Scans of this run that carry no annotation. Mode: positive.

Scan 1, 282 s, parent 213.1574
150.069 (69)
149.066 (478)
106.042 (77)
105.038 (1000)
95.054 (149)
93.073 (45)
91.058 (57)
81.072 (37)
79.059 (40)
77.042 (86)

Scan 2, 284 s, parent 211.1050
149.066 (481)
106.042 (60)
105.038 (1000)
95.053 (101)
77.043 (43)

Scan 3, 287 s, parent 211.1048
193.084 (64)
169.083 (45)
150.069 (34)
149.065 (547)
106.042 (55)
105.038 (1000)
95.053 (112)
77.043 (57)

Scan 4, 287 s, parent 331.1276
331.127 (442)
215.033 (34)
150.989 (32)
150.069 (95)
149.065 (1000)
105.038 (390)

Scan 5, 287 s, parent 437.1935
437.192 (117)
435.285 (35)
435.178 (1000)
378.175 (40)
377.172 (269)
317.148 (78)
236.145 (73)
235.142 (322)
175.119 (190)
133.106 (52)

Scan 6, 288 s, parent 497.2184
497.217 (111)
437.194 (108)
377.171 (68)
262.122 (78)
261.119 (621)
260.107 (143)
259.104 (1000)
175.119 (44)
117.075 (35)

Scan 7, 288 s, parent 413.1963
235.141 (199)
227.137 (211)
189.120 (268)
175.118 (231)
171.109 (196)
149.066 (1000)
125.101 (497)
107.089 (144)
105.038 (357)
97.106 (328)

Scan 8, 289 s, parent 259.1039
259.106 (735)
245.079 (417)
227.067 (228)
215.031 (1000)
197.020 (564)
189.052 (186)
179.009 (241)
160.998 (154)
106.042 (259)
105.037 (510)

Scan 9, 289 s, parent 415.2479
415.248 (296)
261.119 (249)
227.138 (359)
189.120 (290)
171.108 (256)
149.065 (252)
125.101 (1000)
105.037 (189)
97.106 (561)
83.089 (211)

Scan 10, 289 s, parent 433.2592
246.151 (113)
245.148 (1000)
228.139 (109)
227.136 (854)
189.120 (605)
171.108 (275)
135.086 (93)
125.101 (663)
107.091 (113)
97.105 (283)

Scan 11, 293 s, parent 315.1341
253.095 (121)
210.071 (72)
209.067 (610)
181.071 (73)
153.076 (138)
152.067 (31)
150.068 (83)
149.065 (1000)
105.038 (386)

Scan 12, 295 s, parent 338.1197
338.121 (552)
336.205 (229)
285.077 (295)
253.024 (244)
215.028 (761)
209.030 (287)
197.020 (448)
179.009 (386)
150.988 (315)
105.038 (1000)

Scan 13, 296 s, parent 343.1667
204.051 (76)
164.084 (75)
163.081 (1000)
157.094 (127)
156.087 (312)
155.079 (55)
154.070 (63)
123.084 (79)
106.040 (92)
105.038 (922)

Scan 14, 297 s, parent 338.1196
338.120 (1000)
336.200 (257)
253.026 (240)
247.090 (247)
217.085 (259)
215.031 (704)
197.018 (439)
179.008 (356)
133.104 (201)
105.036 (635)

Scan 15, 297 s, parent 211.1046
150.069 (47)
149.065 (451)
106.041 (65)
105.038 (1000)
95.053 (112)
77.043 (66)

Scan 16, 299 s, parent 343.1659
215.030 (47)
211.143 (53)
193.131 (60)
179.076 (225)
164.085 (108)
163.081 (724)
149.065 (163)
135.051 (142)
106.041 (98)
105.037 (1000)

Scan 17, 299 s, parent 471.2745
285.112 (39)
262.122 (204)
261.118 (1000)
259.102 (65)
233.087 (251)
227.134 (48)
181.129 (49)
125.099 (36)

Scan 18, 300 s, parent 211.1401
150.069 (33)
149.065 (406)
106.042 (55)
105.038 (1000)
95.053 (137)
77.043 (58)

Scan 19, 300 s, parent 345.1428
345.142 (266)
293.222 (77)
215.029 (78)
179.077 (218)
164.083 (106)
163.081 (911)
149.065 (198)
135.049 (254)
105.037 (1000)
97.104 (83)

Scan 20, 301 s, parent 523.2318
523.231 (993)
464.214 (248)
463.209 (1000)
403.187 (306)
343.162 (199)
331.074 (175)
313.105 (179)
215.031 (138)
201.135 (242)
117.074 (139)

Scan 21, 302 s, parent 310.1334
205.128 (86)
184.974 (75)
167.966 (64)
166.962 (1000)
149.065 (60)
118.037 (224)
116.021 (322)
105.037 (118)
100.025 (158)
71.017 (110)

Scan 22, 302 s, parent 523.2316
523.231 (1000)
521.351 (171)
464.212 (226)
463.208 (845)
403.185 (356)
343.162 (155)
331.072 (180)
313.107 (163)
201.136 (245)
117.072 (184)

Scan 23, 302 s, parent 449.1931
449.193 (1000)
334.112 (37)
333.105 (149)
245.148 (20)
241.153 (19)
233.084 (19)
215.031 (20)
163.081 (24)
149.064 (23)
105.036 (22)

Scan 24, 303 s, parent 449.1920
449.193 (1000)
334.108 (44)
333.105 (287)
259.161 (22)
241.152 (24)
227.135 (22)
215.030 (24)
139.117 (20)
125.100 (22)
105.037 (29)

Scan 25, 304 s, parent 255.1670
215.032 (82)
195.144 (183)
163.082 (466)
151.149 (96)
137.099 (87)
125.099 (67)
119.053 (212)
109.105 (127)
106.042 (128)
105.038 (1000)

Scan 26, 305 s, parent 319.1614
319.162 (1000)
215.029 (116)
198.125 (21)
197.122 (196)
197.021 (34)
150.068 (47)
149.064 (74)
106.041 (40)
105.037 (100)
98.978 (30)

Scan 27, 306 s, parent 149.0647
149.065 (120)
106.042 (74)
105.039 (1000)
96.057 (40)
95.052 (444)
77.042 (347)

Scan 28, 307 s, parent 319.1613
319.162 (1000)
263.092 (35)
215.029 (117)
197.122 (120)
197.020 (47)
151.070 (52)
150.066 (49)
149.065 (112)
105.037 (72)
93.075 (30)

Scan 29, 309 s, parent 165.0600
165.059 (111)
122.037 (162)
121.033 (1000)
111.048 (61)
106.045 (45)
105.038 (345)
95.053 (109)
84.962 (32)
77.041 (109)
65.042 (32)

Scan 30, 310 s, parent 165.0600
165.061 (103)
121.033 (784)
119.006 (40)
111.047 (51)
106.041 (123)
105.039 (1000)
95.052 (321)
84.961 (65)
77.042 (250)
56.968 (45)

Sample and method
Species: Homo sapiens
MS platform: maXis
Preparation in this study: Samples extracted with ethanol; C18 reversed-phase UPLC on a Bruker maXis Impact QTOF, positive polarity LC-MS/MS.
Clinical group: healthy late preterm infant
Material: oral cavity swab
Method: C18 RP-UPLC maXis Impact positive mode
MassIVE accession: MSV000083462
